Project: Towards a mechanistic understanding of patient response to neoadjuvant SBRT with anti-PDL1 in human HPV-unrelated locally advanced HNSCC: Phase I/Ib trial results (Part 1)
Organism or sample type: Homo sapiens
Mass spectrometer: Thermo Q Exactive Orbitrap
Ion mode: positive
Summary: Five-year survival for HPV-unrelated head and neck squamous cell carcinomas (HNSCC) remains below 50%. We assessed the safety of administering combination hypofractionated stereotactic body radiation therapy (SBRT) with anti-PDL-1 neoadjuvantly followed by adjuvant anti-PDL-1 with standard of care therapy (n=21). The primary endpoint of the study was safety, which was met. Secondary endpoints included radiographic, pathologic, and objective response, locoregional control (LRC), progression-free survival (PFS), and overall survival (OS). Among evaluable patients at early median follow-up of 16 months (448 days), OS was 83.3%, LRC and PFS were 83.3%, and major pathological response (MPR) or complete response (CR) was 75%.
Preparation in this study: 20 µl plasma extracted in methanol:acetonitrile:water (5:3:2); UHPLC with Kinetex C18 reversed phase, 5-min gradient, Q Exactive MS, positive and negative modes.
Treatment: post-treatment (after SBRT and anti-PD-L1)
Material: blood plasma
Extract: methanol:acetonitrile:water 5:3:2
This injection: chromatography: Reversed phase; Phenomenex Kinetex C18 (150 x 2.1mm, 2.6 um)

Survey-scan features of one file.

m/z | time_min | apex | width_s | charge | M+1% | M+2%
112.896 | 2.10 | 8.3e3 | 4 | - | - | -
87.056 | 2.10 | 8.2e3 | 3 | - | - | -
177.055 | 2.11 | 2.1e4 | 3 | - | - | -
100.113 | 2.11 | 6.4e3 | 10 | - | - | -
145.985 | 2.11 | 6.3e3 | 7 | - | - | -
460.269 | 2.12 | 1.3e5 | 4 | 1 | 24 | -
432.238 | 2.12 | 1.3e5 | 4 | 1 | 28 | -
225.196 | 2.12 | 4.5e4 | 6 | - | - | -
295.190 | 2.12 | 2.6e4 | 3 | - | - | -
708.415 | 2.12 | 1.8e4 | 3 | - | - | -
713.372 | 2.12 | 1.3e4 | 2 | - | - | -
241.105 | 2.12 | 7.3e3 | 8 | - | - | -
764.521 | 2.12 | 6.9e3 | 5 | - | - | -
488.300 | 2.12 | 4.4e3 | 2 | - | - | -
118.123 | 2.12 | 4.4e3 | 7 | - | - | -
304.299 | 2.12 | 6.5e4 | 4 | 1 | 21 | -
372.310 | 2.12 | 2.6e4 | 3 | 1 | 34 | -
836.462 | 2.12 | 1.7e4 | 3 | - | - | -
242.925 | 2.12 | 4.3e3 | 4 | - | - | -
683.360 | 2.14 | 4.9e4 | 3 | 1 | 34 | -
806.453 | 2.14 | 3.7e4 | 3 | 1 | 44 | -
706.436 | 2.14 | 2.0e4 | 3 | - | - | -
661.379 | 2.14 | 1.7e4 | 3 | 1 | 51 | -
789.425 | 2.14 | 1.1e4 | 2 | - | - | -
295.117 | 2.14 | 5.1e3 | 4 | - | - | -
197.165 | 2.15 | 3.3e5 | 3 | 1 | 13 | -
172.169 | 2.15 | 1.8e4 | 4 | - | - | -
811.407 | 2.15 | 1.7e4 | 2 | 1 | 56 | -
213.196 | 2.15 | 6.6e3 | 2 | - | - | -
81.071 | 2.15 | 5.3e3 | 2 | - | - | -
437.193 | 2.16 | 8.7e4 | 4 | 1 | 22 | -
119.086 | 2.16 | 4.9e4 | 5 | - | - | -
281.138 | 2.16 | 4.0e4 | 4 | 1 | 16 | -
453.167 | 2.16 | 2.6e4 | 5 | 1 | 19 | -
184.169 | 2.16 | 2.2e4 | 3 | - | - | -
299.148 | 2.16 | 1.6e4 | 3 | - | - | -
112.076 | 2.16 | 1.4e4 | 3 | - | - | -
258.279 | 2.16 | 1.4e4 | 3 | - | - | -
397.201 | 2.16 | 7.7e3 | 3 | - | - | -
179.106 | 2.16 | 7.6e3 | 3 | - | - | -
740.521 | 2.16 | 4.5e3 | 4 | - | - | -
212.201 | 2.16 | 1.2e5 | 3 | 1 | 13 | -
398.326 | 2.16 | 5.7e4 | 3 | 1 | 31 | -
576.301 | 2.16 | 2.0e4 | 3 | - | - | -
581.256 | 2.16 | 1.0e4 | 2 | - | - | -
423.198 | 2.17 | 3.6e5 | 3 | 1 | 24 | 3
446.274 | 2.17 | 2.5e5 | 3 | 1 | 23 | 3
256.299 | 2.17 | 1.3e5 | 4 | 1 | 16 | -
864.494 | 2.17 | 2.7e4 | 3 | 1 | 45 | -
869.450 | 2.17 | 1.9e4 | 3 | - | - | -
736.447 | 2.17 | 1.3e4 | 2 | - | - | -
448.342 | 2.17 | 1.2e4 | 2 | - | - | -
741.402 | 2.17 | 1.1e4 | 2 | - | - | -
296.295 | 2.17 | 7.0e3 | 8 | - | - | -
194.117 | 2.17 | 5.8e3 | 3 | - | - | -
439.172 | 2.19 | 6.9e4 | 3 | 1 | 24 | -
302.232 | 2.19 | 1.3e4 | 4 | - | - | -
285.206 | 2.19 | 7.0e3 | 3 | - | - | -
424.341 | 2.20 | 4.9e4 | 3 | 1 | 30 | -
298.346 | 2.20 | 9.8e3 | 3 | - | - | -
112.896 | 2.20 | 6.2e3 | 2 | - | - | -
279.206 | 2.21 | 1.1e4 | 2 | - | - | -
315.092 | 2.21 | 4.8e3 | 7 | - | - | -
195.101 | 2.21 | 8.6e3 | 3 | - | - | -
160.097 | 2.21 | 5.1e3 | 4 | - | - | -
281.165 | 2.22 | 2.5e4 | 4 | 1 | 26 | -
83.041 | 2.22 | 8.7e3 | 3 | - | - | -
142.050 | 2.22 | 6.0e3 | 4 | - | - | -
181.026 | 2.22 | 5.3e3 | 4 | - | - | -
170.117 | 2.22 | 3.7e3 | 3 | - | - | -
357.278 | 2.23 | 7.5e3 | 2 | - | - | -
787.663 | 2.23 | 6.5e3 | 5 | - | - | -
604.332 | 2.24 | 1.0e5 | 2 | 1 | 31 | -
609.287 | 2.24 | 5.7e4 | 2 | 1 | 36 | -
625.261 | 2.24 | 1.3e4 | 2 | - | - | -
114.068 | 2.24 | 5.4e3 | 2 | - | - | -
194.092 | 2.25 | 4.7e3 | 2 | - | - | -
587.306 | 2.25 | 1.2e4 | 2 | - | - | -
186.185 | 2.25 | 7.0e3 | 4 | - | - | -
104.107 | 2.27 | 3.5e5 | 3 | - | - | -
474.306 | 2.27 | 2.6e5 | 2 | 1 | 26 | 5
467.204 | 2.27 | 1.0e5 | 2 | 1 | 25 | -
472.290 | 2.27 | 1.1e4 | 2 | - | - | -
125.071 | 2.28 | 7.0e4 | 6 | - | - | -
298.081 | 2.28 | 2.0e4 | 19 | - | - | -
82.638 | 2.28 | 1.9e4 | 1 | - | - | -
83.487 | 2.28 | 1.9e4 | 1 | - | - | -
83.040 | 2.28 | 1.7e4 | 14 | - | - | -
611.166 | 2.28 | 1.3e4 | 14 | - | - | -
356.070 | 2.28 | 1.0e4 | 19 | - | - | -
613.165 | 2.28 | 8.7e3 | 4 | - | - | -
120.081 | 2.28 | 8.0e3 | 12 | - | - | -
391.284 | 2.28 | 7.8e3 | 17 | - | - | -
156.102 | 2.28 | 7.6e3 | 5 | - | - | -
139.112 | 2.28 | 6.2e3 | 3 | - | - | -
167.129 | 2.28 | 5.9e3 | 3 | - | - | -
267.172 | 2.28 | 5.1e4 | 2 | - | - | -
140.011 | 2.28 | 8.2e3 | 3 | - | - | -
98.985 | 2.28 | 7.9e3 | 2 | - | - | -
332.331 | 2.29 | 4.2e4 | 3 | 1 | 32 | -
